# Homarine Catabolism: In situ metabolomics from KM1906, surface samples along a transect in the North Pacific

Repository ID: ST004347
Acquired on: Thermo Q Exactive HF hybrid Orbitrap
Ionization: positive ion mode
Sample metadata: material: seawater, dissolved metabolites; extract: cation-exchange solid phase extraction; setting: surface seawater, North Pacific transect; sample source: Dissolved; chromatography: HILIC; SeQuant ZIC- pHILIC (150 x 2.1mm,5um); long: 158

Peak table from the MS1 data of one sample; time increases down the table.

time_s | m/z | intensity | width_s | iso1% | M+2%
854 | 212.165 | 1.6e4 | 15 | - | -
855 | 344.893 | 1.7e4 | 10 | - | -
856 | 142.948 | 7.4e4 | 52 | - | -
856 | 178.123 | 2.0e4 | 28 | - | -
857 | 156.949 | 6.6e4 | 12 | - | -
857 | 230.917 | 2.0e4 | 12 | - | -
857 | 140.126 | 1.8e4 | 142 | - | -
858 | 196.941 | 3.2e4 | 11 | - | -
858 | 231.951 | 2.1e4 | 13 | - | -
858 | 117.139 | 1.6e4 | 100 | - | -
858 | 191.128 | 1.6e4 | 21 | - | -
859 | 134.967 | 7.5e4 | 11 | - | -
859 | 217.007 | 2.4e4 | 12 | - | -
860 | 100.040 | 1.8e4 | 103 | - | -
860 | 191.958 | 1.6e4 | 7 | - | -
860 | 284.295 | 1.6e4 | 41 | - | -
860 | 175.054 | 1.6e4 | 13 | - | -
861 | 338.886 | 2.7e4 | 8 | - | -
861 | 232.985 | 2.6e4 | 11 | - | -
861 | 276.898 | 2.6e4 | 8 | - | -
861 | 270.885 | 2.5e4 | 8 | - | -
861 | 357.099 | 1.8e4 | 24 | - | -
861 | 360.868 | 1.8e4 | 8 | - | -
861 | 311.908 | 1.8e4 | 6 | - | -
861 | 354.027 | 1.8e4 | 13 | - | -
861 | 304.861 | 1.7e4 | 7 | - | -
861 | 262.897 | 1.6e4 | 6 | - | -
861 | 369.135 | 1.6e4 | 13 | - | -
862 | 238.889 | 2.4e4 | 9 | - | -
862 | 442.861 | 1.8e4 | 9 | - | -
863 | 240.957 | 9.3e4 | 10 | - | -
863 | 239.923 | 8.2e4 | 8 | - | -
863 | 204.913 | 8.0e4 | 9 | - | -
863 | 180.895 | 4.5e4 | 8 | - | -
863 | 223.945 | 3.8e4 | 8 | - | -
863 | 498.856 | 3.7e4 | 10 | - | -
863 | 420.878 | 3.6e4 | 8 | - | -
863 | 205.947 | 2.6e4 | 8 | - | -
863 | 199.930 | 2.2e4 | 12 | - | -
863 | 520.837 | 1.7e4 | 6 | - | -
863 | 220.887 | 1.6e4 | 7 | - | -
864 | 284.870 | 9.3e4 | 8 | - | -
864 | 224.979 | 5.4e4 | 10 | - | -
864 | 404.820 | 3.4e4 | 8 | - | -
864 | 378.905 | 3.4e4 | 21 | - | -
864 | 158.913 | 3.3e4 | 28 | - | -
864 | 520.356 | 3.3e4 | 7 | - | -
864 | 306.852 | 3.1e4 | 8 | - | -
864 | 342.901 | 2.5e4 | 11 | - | -
864 | 318.893 | 2.1e4 | 8 | - | -
864 | 341.862 | 2.0e4 | 7 | - | -
864 | 325.897 | 1.7e4 | 6 | - | -
864 | 618.805 | 1.6e4 | 6 | - | -
865 | 244.024 | 4.8e4 | 28 | - | -
865 | 184.949 | 4.0e4 | 12 | - | -
865 | 300.928 | 3.0e4 | 17 | - | -
865 | 166.917 | 2.6e4 | 12 | - | -
865 | 98.985 | 2.6e4 | 45 | - | -
865 | 236.985 | 2.3e4 | 29 | - | -
865 | 373.950 | 2.3e4 | 13 | - | -
865 | 281.983 | 2.2e4 | 11 | - | -
865 | 198.896 | 1.9e4 | 12 | - | -
865 | 217.941 | 1.8e4 | 10 | - | -
865 | 222.912 | 1.8e4 | 12 | - | -
865 | 360.907 | 1.8e4 | 8 | - | -
865 | 264.884 | 4.9e4 | 9 | - | -
865 | 319.880 | 3.3e4 | 8 | - | -
865 | 261.943 | 2.6e4 | 24 | - | -
865 | 295.973 | 1.6e4 | 17 | - | -
866 | 240.906 | 7.1e4 | 22 | - | -
866 | 377.882 | 6.8e4 | 20 | - | -
866 | 502.788 | 3.0e4 | 10 | - | -
866 | 371.865 | 2.9e4 | 20 | - | -
866 | 398.812 | 2.0e4 | 20 | - | -
866 | 732.776 | 1.8e4 | 6 | - | -
866 | 227.584 | 1.6e4 | 53 | - | -
866 | 289.249 | 1.6e4 | 37 | - | -
867 | 303.915 | 3.1e4 | 9 | - | -
867 | 612.826 | 2.7e4 | 18 | - | -
867 | 335.910 | 2.5e4 | 13 | - | -
867 | 400.958 | 1.7e4 | 7 | - | -
868 | 285.964 | 8.0e4 | 24 | - | -
868 | 492.877 | 4.8e4 | 18 | - | -
868 | 450.904 | 2.7e4 | 18 | - | -
868 | 259.929 | 2.5e4 | 18 | - | -
868 | 139.979 | 2.2e4 | 17 | - | -
868 | 455.860 | 2.1e4 | 8 | - | -
868 | 212.165 | 2.1e4 | 9 | - | -
869 | 235.951 | 8.1e4 | 18 | - | -
869 | 486.859 | 4.2e4 | 19 | - | -
869 | 601.853 | 3.9e4 | 14 | - | -
869 | 445.949 | 2.7e4 | 18 | - | -
869 | 254.973 | 2.6e4 | 17 | - | -
869 | 606.809 | 2.1e4 | 16 | - | -
869 | 489.917 | 1.9e4 | 13 | - | -
869 | 402.868 | 1.8e4 | 23 | - | -
869 | 680.893 | 1.5e4 | 13 | - | -
869 | 611.764 | 1.5e4 | 8 | - | -
870 | 366.910 | 5.1e4 | 16 | - | -
870 | 484.962 | 2.4e4 | 13 | - | -
871 | 607.870 | 4.9e4 | 16 | - | -
871 | 440.994 | 2.4e4 | 12 | - | -
871 | 198.934 | 1.6e4 | 16 | - | -
871 | 172.097 | 1.6e4 | 46 | - | -
872 | 602.915 | 9.3e4 | 15 | - | -
872 | 230.995 | 8.2e4 | 14 | - | -
872 | 487.921 | 7.6e4 | 17 | - | -
872 | 717.909 | 6.8e4 | 13 | - | -
872 | 827.948 | 3.9e4 | 10 | - | -
872 | 716.848 | 3.7e4 | 13 | - | -
872 | 722.864 | 3.6e4 | 15 | - | -
872 | 470.881 | 3.4e4 | 16 | - | -
872 | 714.951 | 3.2e4 | 11 | - | -
872 | 407.936 | 2.9e4 | 11 | - | -
872 | 176.962 | 2.6e4 | 30 | - | -
872 | 604.912 | 2.4e4 | 16 | - | -
872 | 719.906 | 2.3e4 | 11 | - | -
872 | 675.937 | 2.1e4 | 11 | - | -
872 | 822.991 | 2.1e4 | 9 | - | -
872 | 166.050 | 1.9e4 | 178 | - | -
872 | 480.006 | 1.9e4 | 9 | - | -
872 | 276.053 | 1.9e4 | 13 | - | -
872 | 350.945 | 1.8e4 | 10 | - | -
872 | 375.930 | 1.7e4 | 10 | - | -
872 | 276.965 | 1.6e4 | 18 | - | -
872 | 396.003 | 1.5e4 | 12 | - | -
873 | 481.904 | 4.6e4 | 15 | - | -
873 | 77.039 | 3.3e4 | 24 | - | -
873 | 595.001 | 3.1e4 | 9 | - | -
873 | 711.892 | 2.5e4 | 12 | - | -
873 | 251.985 | 1.8e4 | 71 | - | -
874 | 707.998 | 5.7e4 | 10 | - | -
874 | 325.999 | 1.6e4 | 10 | - | -
875 | 596.898 | 3.9e4 | 13 | - | -
875 | 250.018 | 3.3e4 | 11 | - | -
875 | 599.956 | 3.1e4 | 11 | - | -
875 | 465.926 | 2.7e4 | 13 | - | -
876 | 478.010 | 9.5e4 | 11 | - | -
876 | 712.954 | 8.6e4 | 11 | - | -
876 | 161.059 | 2.6e4 | 16 | - | -
876 | 135.024 | 2.5e4 | 13 | - | -
876 | 709.995 | 2.1e4 | 7 | - | -
876 | 124.041 | 2.0e4 | 12 | - | -
876 | 365.012 | 1.8e4 | 8 | - | -
876 | 790.931 | 1.6e4 | 10 | - | -
877 | 223.977 | 6.0e4 | 251 | - | -
877 | 832.903 | 2.6e4 | 12 | - | -
877 | 721.803 | 2.1e4 | 15 | - | -
877 | 560.943 | 2.0e4 | 15 | - | -
877 | 202.144 | 1.8e4 | 10 | - | -
877 | 105.034 | 1.7e4 | 111 | - | -
877 | 153.957 | 1.7e4 | 15 | - | -
877 | 159.065 | 1.6e4 | 107 | - | -
877 | 700.871 | 1.5e4 | 8 | - | -
878 | 281.009 | 2.9e4 | 19 | - | -
878 | 411.057 | 2.1e4 | 72 | - | -
878 | 152.128 | 2.0e4 | 41 | - | -
878 | 369.967 | 1.9e4 | 14 | - | -
879 | 179.010 | 6.8e4 | 19 | - | -
879 | 412.892 | 4.2e4 | 20 | - | -
879 | 330.954 | 1.8e4 | 23 | - | -
879 | 120.957 | 1.7e4 | 15 | - | -
879 | 139.050 | 1.6e4 | 11 | - | -
880 | 112.062 | 9.0e4 | 17 | - | -
880 | 333.969 | 3.8e4 | 21 | - | -
880 | 401.870 | 2.6e4 | 9 | - | -
880 | 727.820 | 2.4e4 | 14 | - | -
880 | 241.004 | 1.9e4 | 32 | - | -
880 | 215.961 | 1.7e4 | 19 | - | -
880 | 70.041 | 1.7e4 | 17 | - | -
880 | 317.992 | 1.5e4 | 10 | - | -
881 | 292.942 | 5.9e4 | 20 | - | -
881 | 322.947 | 2.2e4 | 9 | - | -
881 | 105.070 | 1.7e4 | 17 | - | -
882 | 166.015 | 6.9e4 | 26 | - | -
882 | 278.862 | 5.5e4 | 12 | - | -
882 | 297.898 | 4.7e4 | 10 | - | -
882 | 417.847 | 4.0e4 | 8 | - | -
882 | 405.914 | 3.8e4 | 22 | - | -
882 | 497.832 | 3.0e4 | 20 | - | -
882 | 460.815 | 2.6e4 | 12 | - | -
882 | 491.815 | 2.1e4 | 9 | - | -
882 | 198.944 | 2.0e4 | 41 | - | -
882 | 384.833 | 1.6e4 | 6 | - | -
883 | 338.924 | 5.9e4 | 9 | - | -
883 | 340.865 | 5.7e4 | 11 | - | -
883 | 144.934 | 3.6e4 | 9 | - | -
883 | 360.906 | 2.1e4 | 6 | - | -
883 | 618.804 | 1.7e4 | 9 | - | -
883 | 540.827 | 1.6e4 | 6 | - | -
884 | 284.870 | 7.9e4 | 9 | - | -
884 | 218.975 | 7.0e4 | 28 | - | -
884 | 224.979 | 5.3e4 | 10 | - | -
884 | 319.880 | 3.9e4 | 7 | - | -
884 | 202.997 | 3.2e4 | 13 | - | -
884 | 300.929 | 3.0e4 | 65 | - | -
884 | 404.820 | 2.7e4 | 7 | - | -
884 | 166.917 | 2.3e4 | 9 | - | -
884 | 341.862 | 2.2e4 | 6 | - | -
884 | 199.930 | 2.1e4 | 12 | - | -
